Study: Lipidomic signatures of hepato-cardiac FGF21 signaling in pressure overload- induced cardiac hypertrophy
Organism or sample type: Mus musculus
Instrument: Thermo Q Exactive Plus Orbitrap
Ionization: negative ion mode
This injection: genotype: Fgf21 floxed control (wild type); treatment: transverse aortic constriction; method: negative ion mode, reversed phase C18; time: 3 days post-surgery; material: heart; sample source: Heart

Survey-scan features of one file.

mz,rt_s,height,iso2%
421.0121,350,7.7e4,-
425.0258,350,7.5e4,-
591.0278,350,7.4e4,-
243.0082,350,6.0e4,-
665.0436,350,5.8e4,-
433.0117,350,1.2e5,-
405.0172,350,1.2e5,-
561.0368,350,1.0e5,-
744.4980,350,1.0e5,-
336.9934,350,7.8e4,-
313.0120,350,7.8e4,-
295.0013,350,7.4e4,-
973.4745,350,6.8e4,-
581.0441,350,6.5e4,-
693.0379,350,6.5e4,-
619.0213,350,6.2e4,-
605.0436,350,5.9e4,-
212.9971,351,9.8e4,-
248.9990,351,8.3e4,-
413.0060,351,7.5e4,-
244.9851,351,7.3e4,-
266.9899,351,6.5e4,-
965.5415,351,5.8e4,-
827.5553,352,8.7e4,-
949.4753,352,6.7e4,-
790.5031,352,1.3e5,-
795.5189,352,1.1e5,-
686.4772,352,9.2e4,-
485.0247,352,6.7e4,-
359.0142,352,5.9e4,-
341.0042,353,1.5e5,-
300.9919,353,9.8e4,-
451.0027,353,7.1e4,-
467.0142,353,6.2e4,-
611.0340,354,8.3e4,-
885.5415,354,6.1e4,-
230.9878,355,8.1e4,-
1025.5072,355,7.2e4,-
778.5696,356,1.2e5,-
256.9063,356,9.4e4,-
359.8461,356,9.1e4,-
205.0085,356,8.3e4,-
280.9856,356,6.4e4,-
221.0036,356,5.8e4,-
215.8452,356,2.7e5,-
834.5666,356,2.0e5,-
332.8272,356,1.5e5,-
892.5476,356,1.3e5,-
301.9558,356,1.3e5,-
202.8563,356,1.2e5,-
946.4552,356,1.0e5,-
262.9951,356,9.1e4,-
312.9921,356,7.9e4,-
327.0078,356,6.1e4,-
316.9869,356,6.0e4,-
322.7980,356,6.0e4,-
198.8635,357,2.7e5,-
259.9010,357,1.8e5,-
216.8454,357,7.6e4,-
229.8612,357,7.3e4,-
401.8812,357,7.0e4,-
199.8501,358,1.6e5,-
385.0311,358,6.6e4,-
451.0390,358,1.0e5,-
784.5145,358,7.6e4,-
776.5243,359,8.5e4,-
890.5929,359,8.1e4,-
182.9863,359,7.0e4,-
762.5296,359,6.0e4,-
865.5754,359,5.9e4,-
437.0233,360,9.8e4,-
204.9885,360,7.1e4,-
379.0209,360,6.6e4,-
790.5398,360,2.4e5,-
212.9971,360,1.0e5,-
515.0151,360,7.3e4,-
997.3567,360,7.0e4,-
245.0038,360,6.5e4,-
575.0159,360,5.9e4,-
497.0245,361,9.9e4,-
272.9971,361,6.6e4,-
227.0131,361,6.2e4,-
545.0430,361,5.8e4,-
894.5494,361,8.5e4,-
816.5332,362,9.1e4,-
848.4276,362,6.4e4,-
169.0070,362,6.2e4,-
230.9881,363,8.4e4,-
623.0343,363,6.3e4,-
940.5381,364,1.4e5,-
766.5400,364,1.4e5,-
483.0088,364,8.1e4,-
363.0094,364,7.8e4,-
289.0117,364,7.8e4,-
268.9856,364,7.3e4,-
843.5512,364,6.2e4,-
657.0565,364,6.2e4,-
549.0181,364,6.1e4,-
168.9899,364,6.1e4,-
974.4921,364,1.7e5,-
276.9915,364,9.3e4,-
368.9996,364,9.3e4,-
511.0399,364,8.1e4,-
320.9981,364,7.1e4,-
154.9912,364,7.1e4,-
358.9955,364,6.8e4,-
559.0215,364,6.0e4,-
230.9877,365,7.7e4,-
365.0047,365,6.4e4,-
236.9952,365,5.8e4,-
180.9883,366,1.0e5,-
836.5240,366,6.5e4,-
493.0304,366,5.9e4,-
941.5415,366,8.0e4,-
224.9950,366,7.5e4,-
766.5242,366,7.2e4,-
327.0077,366,6.9e4,-
192.9884,367,9.7e4,-
212.9972,367,8.3e4,-
397.0113,367,7.5e4,-
380.9999,367,6.4e4,-
228.9924,367,5.8e4,-
252.9905,369,6.7e4,-
563.0333,369,6.4e4,-
399.0268,369,6.3e4,-
245.0040,369,9.7e4,-
609.0383,369,6.8e4,-
316.9868,370,5.9e4,-
216.8454,371,8.0e4,-
808.5145,371,7.5e4,-
255.0060,371,7.2e4,-
271.0012,371,6.6e4,-
549.0177,371,6.2e4,-
885.5510,371,2.4e5,-
832.5508,371,1.6e5,-
222.9993,371,1.2e5,-
796.5145,371,9.8e4,-
229.8612,372,9.7e4,-
243.9528,372,9.2e4,-
220.9836,372,8.3e4,-
274.9960,372,6.7e4,-
784.5508,372,6.1e4,-
173.0019,372,6.0e4,-
591.0281,372,5.9e4,-
776.5255,373,1.9e5,-
911.4383,373,1.8e5,-
401.8812,373,1.1e5,-
862.4339,373,8.7e4,-
230.9881,373,8.1e4,-
961.4533,373,6.3e4,-
243.9134,373,6.3e4,-
287.9037,374,1.6e5,-
910.4399,374,7.6e4,-
777.5293,374,7.6e4,-
219.8322,374,6.6e4,-
183.8550,374,6.3e4,-
222.8838,375,9.0e4,-
287.0126,375,6.9e4,-
242.9889,375,6.1e4,-
319.0388,375,6.1e4,-
897.5508,375,6.1e4,-
349.8171,375,6.0e4,-
491.3419,376,1.7e5,-
787.5394,376,1.1e5,-
186.9977,376,1.0e5,-
245.0040,376,8.3e4,-
200.8504,376,6.5e4,-
515.0517,376,6.3e4,-
199.8502,376,2.4e5,-
926.5931,376,1.0e5,-
193.0860,376,7.6e4,-
456.8331,376,6.3e4,-
435.0275,377,6.2e4,-
537.3294,378,1.4e5,-
358.8484,378,7.3e4,-
322.7981,378,7.0e4,-
641.3591,378,6.3e4,-
359.8461,378,1.3e5,-
334.8242,378,8.9e4,-
418.9965,378,6.1e4,-
202.8563,379,2.9e5,-
301.9558,379,2.0e5,-
256.9063,379,1.8e5,-
260.8991,379,9.2e4,-
495.0285,379,8.3e4,-
429.0369,379,8.2e4,-
210.9160,379,7.2e4,-
517.0309,379,6.5e4,-
381.0202,379,6.3e4,-
595.0226,379,6.2e4,-
513.0191,379,5.9e4,-
304.8319,379,5.9e4,-
475.0218,379,5.9e4,-
332.8272,380,2.5e5,-
161.9124,380,1.4e5,-
190.9927,380,6.9e4,-
555.0291,380,6.1e4,-
199.8637,380,6.1e4,-
170.9863,380,1.5e5,-
196.9006,380,1.3e5,-
